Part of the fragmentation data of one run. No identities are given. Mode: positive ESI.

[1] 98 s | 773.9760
mz <- c(534.2980, 518.3226, 773.9726, 475.2234, 459.2508, 104.1072)
intensity <- c(100, 45, 25, 11, 10, 5)

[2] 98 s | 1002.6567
mz <- c(1002.6575, 991.6728, 496.3394, 518.3234, 534.2977, 754.9881, 999.4557)
intensity <- c(100, 20, 5, 3, 1, 1, 1)

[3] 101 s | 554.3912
mz <- c(496.3401, 554.3937, 184.0736, 478.3298)
intensity <- c(100, 13, 12, 9)

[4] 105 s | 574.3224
mz <- c(557.2920, 279.1582, 574.3177, 149.0217, 205.0849, 119.0849, 421.2071, 423.2202, 184.0708, 539.2836, 544.3384, 289.1420, 185.0702, 556.3504)
intensity <- c(100, 84, 61, 38, 37, 24, 17, 14, 11, 9, 4, 4, 3, 3)

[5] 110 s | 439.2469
mz <- c(439.2486, 319.1953, 379.2183, 263.1254, 207.1009, 135.0788, 320.1925, 159.1171, 305.1786, 149.0995, 133.0665, 129.0555, 119.0838, 337.1949, 171.1156)
intensity <- c(100, 98, 19, 8, 8, 7, 5, 5, 4, 4, 4, 3, 3, 3, 3)

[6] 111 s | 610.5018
mz <- c(575.4646, 593.4703, 557.4540, 610.5012, 523.3543, 435.3463, 279.2340, 403.3558, 539.4448, 389.3434, 521.4305)
intensity <- c(100, 77, 45, 39, 13, 10, 9, 9, 8, 8, 4)

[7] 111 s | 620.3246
mz <- c(620.3240, 560.3004, 504.2726, 184.0715, 560.3314, 457.2086, 104.1077, 501.2285, 321.2117, 544.3613, 618.4362, 341.2703, 445.2034, 544.3268, 522.3572, 162.9481, 441.2071, 318.1174)
intensity <- c(100, 8, 6, 6, 3, 3, 2, 2, 2, 1, 1, 1, 1, 1, 1, 1, 1, 1)

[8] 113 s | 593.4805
mz <- c(575.4679, 557.4564, 558.4565, 533.3427, 279.2311, 540.4456, 461.3629, 576.4772, 522.4575, 403.3623, 389.3424, 591.4855, 521.4547, 435.3539, 435.3346, 280.2443, 474.2713, 445.3612)
intensity <- c(100, 73, 43, 34, 18, 16, 13, 13, 9, 8, 8, 7, 7, 7, 6, 6, 6, 5)

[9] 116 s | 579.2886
mz <- c(301.1396, 579.2939)
intensity <- c(100, 26)

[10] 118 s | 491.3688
mz <- c(435.1689, 491.3707, 229.0022, 183.0428, 211.1320, 379.0948, 165.0319, 379.1086, 474.3579)
intensity <- c(100, 91, 29, 11, 10, 5, 5, 5, 3)

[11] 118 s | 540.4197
mz <- c(482.3588, 540.4233, 505.4263, 523.4354, 487.4124, 469.3977, 104.1040)
intensity <- c(100, 14, 13, 9, 8, 5, 4)

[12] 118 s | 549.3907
mz <- c(532.2767, 119.0844, 490.2428, 184.0721, 531.3632, 398.2060, 120.0886, 104.1075, 263.1275, 133.0639, 412.1864, 185.0755, 264.1359, 397.1990)
intensity <- c(100, 19, 14, 13, 9, 7, 7, 5, 5, 4, 4, 3, 3, 3)

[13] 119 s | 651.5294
mz <- c(651.5280, 595.2568, 59.0620, 539.2029, 219.1774, 163.1079, 591.2896, 184.0697, 143.1544, 634.3835, 533.3445, 634.3322, 510.3655, 616.4338)
intensity <- c(100, 11, 8, 2, 2, 1, 1, 1, 1, 1, 1, 1, 1, 1)

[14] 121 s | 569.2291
mz <- c(511.3588, 569.2307, 510.3552, 184.0725, 493.3494)
intensity <- c(100, 96, 16, 9, 7)

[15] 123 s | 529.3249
mz <- c(529.3289, 492.3435, 329.2088, 470.2822, 104.1091, 512.4137, 512.1824, 240.0947, 445.1954, 512.4045, 489.2274, 473.1254, 499.8083, 492.2869, 330.2237, 328.2108, 134.0839, 470.2566)
intensity <- c(100, 13, 9, 9, 9, 5, 5, 4, 3, 3, 3, 3, 3, 3, 2, 2, 2, 2)

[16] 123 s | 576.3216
mz <- c(576.3253, 88.1131, 531.2736, 119.0855, 397.2000, 263.1292, 411.1763, 133.0651, 520.3412, 307.1255, 574.5185)
intensity <- c(100, 18, 17, 6, 3, 2, 2, 1, 1, 1, 1)

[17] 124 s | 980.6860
mz <- c(532.3356, 980.6992, 492.3453, 473.2654)
intensity <- c(100, 45, 10, 6)

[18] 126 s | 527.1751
mz <- c(527.1681, 510.1885, 454.1247, 471.1060, 510.4045, 327.1974, 328.2050, 453.1226, 223.0509, 224.0552, 398.0617, 509.1839, 133.0844, 89.0607, 336.1879)
intensity <- c(100, 44, 10, 9, 7, 5, 4, 3, 2, 2, 2, 2, 2, 2, 1)

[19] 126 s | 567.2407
mz <- c(567.2374, 59.0627, 549.4484, 507.0725, 507.3375, 531.4521, 532.4330, 509.3666, 526.2275, 509.3897, 550.4562, 319.2045, 532.3206)
intensity <- c(100, 14, 4, 3, 3, 3, 2, 2, 2, 2, 2, 1, 1)

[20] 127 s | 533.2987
mz <- c(474.2642, 119.0851, 120.0879, 473.2611, 133.0633, 399.2026, 264.1327, 413.1854, 237.1581, 328.2943, 308.1228, 121.0934, 134.0678, 398.1951, 531.5963, 104.1082, 412.1903, 235.1447)
intensity <- c(100, 99, 50, 19, 17, 15, 13, 10, 10, 9, 9, 9, 8, 8, 8, 8, 7, 6)

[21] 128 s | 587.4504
mz <- c(531.1373, 534.4580, 552.4875, 318.2712, 570.4577, 516.4540, 498.4337, 301.1266, 527.3119, 471.0915, 516.4348, 516.4797, 59.0648, 317.2620, 282.2568, 281.2499, 279.2274, 263.1268)
intensity <- c(100, 85, 78, 77, 74, 47, 46, 29, 28, 27, 19, 19, 16, 15, 14, 14, 14, 13)

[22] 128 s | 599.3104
mz <- c(599.3030, 531.2817, 111.0903, 219.1776, 397.1935, 119.0866, 581.3744, 582.2454, 531.2607, 263.1239, 436.2391, 69.0515, 539.1796, 531.2490, 582.2629, 69.0440, 563.3803, 533.3395)
intensity <- c(100, 39, 19, 10, 8, 7, 6, 6, 6, 4, 4, 3, 3, 3, 2, 2, 2, 2)

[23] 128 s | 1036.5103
mz <- c(531.2733, 548.2991, 1036.5116, 397.1999, 119.0850)
intensity <- c(100, 45, 38, 5, 3)

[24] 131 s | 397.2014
mz <- c(397.2018, 296.1967, 119.0851, 295.1961, 263.1251, 356.2203, 288.2381, 337.2182, 356.2582, 133.0612, 356.2391, 135.0891, 198.1310, 279.2061, 315.1704, 314.1965, 380.3426, 365.2676)
intensity <- c(100, 99, 43, 33, 16, 16, 8, 5, 5, 4, 4, 4, 3, 3, 3, 3, 3, 3)

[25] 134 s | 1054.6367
mz <- c(524.3715, 1054.6449, 546.3597, 184.0721, 562.3198)
intensity <- c(100, 26, 7, 6, 5)

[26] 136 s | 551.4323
mz <- c(551.4380, 295.1945, 534.2835, 119.0836, 59.0622, 533.4454, 184.0691, 120.0913, 533.4051, 238.1655, 497.4313, 414.1942, 313.1992)
intensity <- c(100, 66, 22, 9, 7, 6, 6, 5, 4, 3, 3, 3, 2)

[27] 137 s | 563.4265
mz <- c(563.4275, 504.2589, 339.2486, 283.1878, 503.2528, 162.9551, 528.3922, 546.3201, 546.4244, 342.3043, 503.2966, 104.1056, 285.1674)
intensity <- c(100, 25, 6, 6, 3, 2, 2, 2, 1, 1, 1, 1, 1)

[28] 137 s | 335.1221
mz <- c(335.1253, 149.0216, 256.9659, 256.2378, 286.2458, 275.2267, 121.1040, 95.0868, 168.1409, 133.0635, 282.2523, 122.1102, 209.0779, 205.0889)
intensity <- c(100, 17, 4, 3, 3, 2, 2, 2, 2, 2, 2, 2, 1, 1)

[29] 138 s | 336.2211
mz <- c(295.1948, 313.2107, 301.1844)
intensity <- c(100, 5, 4)

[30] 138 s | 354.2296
mz <- c(295.1919, 354.2275, 313.2153, 261.1914, 69.0689, 273.2528, 337.2661)
intensity <- c(100, 34, 13, 7, 4, 4, 3)

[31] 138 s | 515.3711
mz <- c(515.3740, 265.1761, 273.1810, 247.1699, 291.1954, 498.4289, 452.4215, 434.3860, 497.4551, 462.3800, 453.1928, 59.0625, 411.1765, 455.1998, 434.4213, 101.1098, 245.2193, 480.3630)
intensity <- c(100, 13, 11, 11, 7, 5, 5, 4, 2, 2, 2, 2, 2, 1, 1, 1, 1, 1)

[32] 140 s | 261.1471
mz <- c(98.9756, 160.0414, 99.9777, 160.0361, 244.1978, 98.9913, 158.9942)
intensity <- c(100, 79, 75, 48, 39, 37, 32)

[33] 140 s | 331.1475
mz <- c(331.1428, 235.1475, 220.1261, 314.1525, 149.0226, 236.1220, 205.0978, 251.1427, 206.0894, 147.0797, 225.0710, 313.1401, 91.0562, 282.2484, 150.0242, 223.1477, 98.9831, 221.1272)
intensity <- c(100, 75, 63, 19, 12, 11, 11, 10, 8, 7, 7, 6, 6, 5, 5, 5, 4, 4)

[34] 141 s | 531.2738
mz <- c(531.2705, 119.0848, 472.3073, 133.0649, 397.2025, 263.1255, 411.1788, 307.1166, 235.1446, 243.1031, 279.1185, 471.3130, 524.3699, 104.1076, 428.2723, 428.2889, 117.0683, 529.5799)
intensity <- c(100, 32, 13, 6, 6, 5, 5, 4, 3, 3, 2, 2, 2, 2, 2, 1, 1, 1)

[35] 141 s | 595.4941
mz <- c(577.4813, 595.4924, 559.4709, 560.4670, 435.3498, 317.1127, 405.3696, 578.4738, 279.2347, 391.3629, 523.4573, 185.1158, 429.3664, 391.3433, 375.3642, 315.2513, 477.4081, 578.5038)
intensity <- c(100, 74, 48, 21, 17, 15, 9, 8, 8, 7, 5, 5, 5, 5, 4, 4, 4, 3)

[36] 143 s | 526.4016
mz <- c(184.0730, 508.3671, 185.0760, 186.0772, 104.1074, 105.1105, 524.7079, 343.3119, 124.9987, 86.0976, 449.2922)
intensity <- c(100, 83, 47, 36, 25, 10, 7, 6, 6, 4, 4)

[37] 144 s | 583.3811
mz <- c(525.3758, 219.1746, 524.3732, 184.0728, 507.3654)
intensity <- c(100, 19, 13, 8, 5)

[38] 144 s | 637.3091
mz <- c(637.3074, 581.2463, 525.1775, 521.2663, 577.2953, 104.1084, 506.3575, 184.0725, 462.1827, 524.3838)
intensity <- c(100, 30, 8, 4, 4, 3, 2, 2, 1, 1)

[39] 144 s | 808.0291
mz <- c(546.3542, 808.0332, 487.2797)
intensity <- c(100, 29, 15)

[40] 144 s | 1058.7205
mz <- c(1058.7225, 1047.7393, 524.3694, 546.3508, 487.2807, 1055.3120)
intensity <- c(100, 25, 7, 3, 1, 1)

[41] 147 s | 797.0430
mz <- c(546.3519, 524.3712, 797.0385, 487.2786, 506.3604, 184.0718, 104.1070)
intensity <- c(100, 69, 63, 14, 6, 5, 3)

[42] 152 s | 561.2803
mz <- c(59.0628, 321.2371, 543.4835, 525.8973, 520.2789, 543.4273, 502.2142, 479.1978, 501.3116, 501.2024, 544.4779, 459.2136, 543.2732, 543.4587, 508.3755, 321.2702, 419.4081, 543.3768)
intensity <- c(100, 92, 82, 76, 68, 60, 51, 45, 35, 32, 30, 28, 24, 24, 23, 23, 21, 18)

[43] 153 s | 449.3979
mz <- c(59.0627, 449.3959, 413.3401, 431.3508)
intensity <- c(100, 22, 16, 12)

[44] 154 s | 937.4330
mz <- c(937.4385, 659.2875, 301.1406)
intensity <- c(100, 91, 35)

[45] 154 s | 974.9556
mz <- c(637.3040, 974.9600, 659.2877, 654.3309, 581.2438, 638.3104, 639.3144, 966.4469)
intensity <- c(100, 99, 72, 22, 11, 8, 6, 5)

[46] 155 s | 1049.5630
mz <- c(1049.5634, 413.2651, 659.2856, 413.3241)
intensity <- c(100, 52, 39, 19)

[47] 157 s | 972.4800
mz <- c(637.3047, 654.3317, 972.4810, 581.2411, 638.3065)
intensity <- c(100, 38, 32, 14, 3)

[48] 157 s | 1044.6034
mz <- c(637.3046, 654.3314, 1044.6106, 581.2350, 391.2839, 408.3680)
intensity <- c(100, 50, 28, 9, 7, 4)

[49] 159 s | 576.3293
mz <- c(576.3323, 531.2751, 558.4620, 119.0850, 397.2005, 263.1310, 404.3637, 411.1772, 462.3599, 540.4496, 133.0643, 390.3425, 465.0002, 307.1183, 522.4388)
intensity <- c(100, 99, 41, 25, 12, 9, 8, 6, 6, 6, 6, 4, 4, 4, 3)

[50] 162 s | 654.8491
mz <- c(637.3056, 581.2397, 638.3052, 525.1772, 582.2458, 337.0231, 393.0846)
intensity <- c(100, 43, 21, 12, 5, 3, 3)

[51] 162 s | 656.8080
mz <- c(639.3094, 637.3040, 583.2485, 656.8127, 582.2455, 581.2318, 527.1882, 640.3055, 525.1890, 654.3174)
intensity <- c(100, 34, 32, 14, 11, 6, 5, 3, 3, 3)

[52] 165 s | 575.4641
mz <- c(575.4669, 557.4571, 279.1586, 280.1615, 149.0226, 403.3581, 205.0836, 539.4472, 389.3422, 433.1546, 206.0881, 461.3653, 521.4354, 377.0889, 475.3794, 150.0252, 279.2327, 464.0000)
intensity <- c(100, 32, 11, 11, 7, 6, 5, 5, 4, 3, 3, 3, 2, 2, 2, 2, 2, 2)

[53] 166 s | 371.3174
mz <- c(371.3134, 129.0540, 241.1811, 59.0623, 259.1818, 147.0615, 111.0477, 354.3393, 355.0650, 101.0593, 311.2271, 55.0588, 287.1817, 354.3221, 354.3590, 336.2973, 109.1059, 276.2716)
intensity <- c(100, 51, 25, 23, 18, 17, 16, 12, 11, 11, 11, 10, 8, 7, 7, 7, 6, 6)

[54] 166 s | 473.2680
mz <- c(473.2661, 59.0627, 413.2675, 424.1183, 301.1338, 413.3014, 438.3484, 413.3932, 414.2673, 406.3397, 455.3640, 438.3169, 413.2339, 356.0724, 342.3839)
intensity <- c(100, 19, 17, 4, 4, 3, 3, 3, 2, 2, 1, 1, 1, 1, 1)

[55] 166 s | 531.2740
mz <- c(531.2723, 119.0852, 397.2008, 133.0643, 263.1269, 411.1789, 307.1156, 235.1445, 243.1004, 237.1600, 279.1234)
intensity <- c(100, 40, 10, 8, 7, 7, 5, 3, 2, 1, 1)

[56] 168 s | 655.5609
mz <- c(638.3055, 655.5549, 582.2464, 526.1846, 581.2366, 59.0617)
intensity <- c(100, 50, 26, 6, 4, 4)

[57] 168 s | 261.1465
mz <- c(98.9733, 159.9982, 141.0035, 159.0044, 159.0281, 99.9799, 220.0283, 140.0063)
intensity <- c(100, 86, 80, 51, 51, 41, 40, 16)

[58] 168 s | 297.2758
mz <- c(149.0226, 150.0254, 280.1614, 206.0879, 205.0808, 95.0888, 69.0711)
intensity <- c(100, 89, 50, 33, 8, 4, 3)

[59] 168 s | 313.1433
mz <- c(149.0231, 91.0556, 313.1474, 205.0878, 295.2630, 147.1195, 281.2417, 295.1757, 295.3067, 281.2669, 165.1630, 177.1525, 296.2108)
intensity <- c(100, 74, 52, 42, 5, 5, 5, 4, 4, 4, 4, 3, 3)

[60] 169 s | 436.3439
mz <- c(436.3435, 391.2863, 419.2566, 149.0224, 401.3429, 419.3470, 261.0408, 195.1207, 419.3768, 383.3246, 377.1240, 181.0277, 167.0278, 279.1532, 419.2848, 395.1126, 391.3090, 217.0483)
intensity <- c(100, 35, 25, 22, 15, 14, 10, 8, 6, 5, 5, 5, 4, 4, 3, 3, 3, 2)

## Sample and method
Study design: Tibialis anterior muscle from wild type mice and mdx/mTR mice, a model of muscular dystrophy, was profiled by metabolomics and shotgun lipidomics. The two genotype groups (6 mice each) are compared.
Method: positive mode
Run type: pooled QC
Project: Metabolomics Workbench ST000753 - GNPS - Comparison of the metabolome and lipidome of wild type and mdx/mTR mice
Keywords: Metabolomics Workbench, ST000753, MS analysis
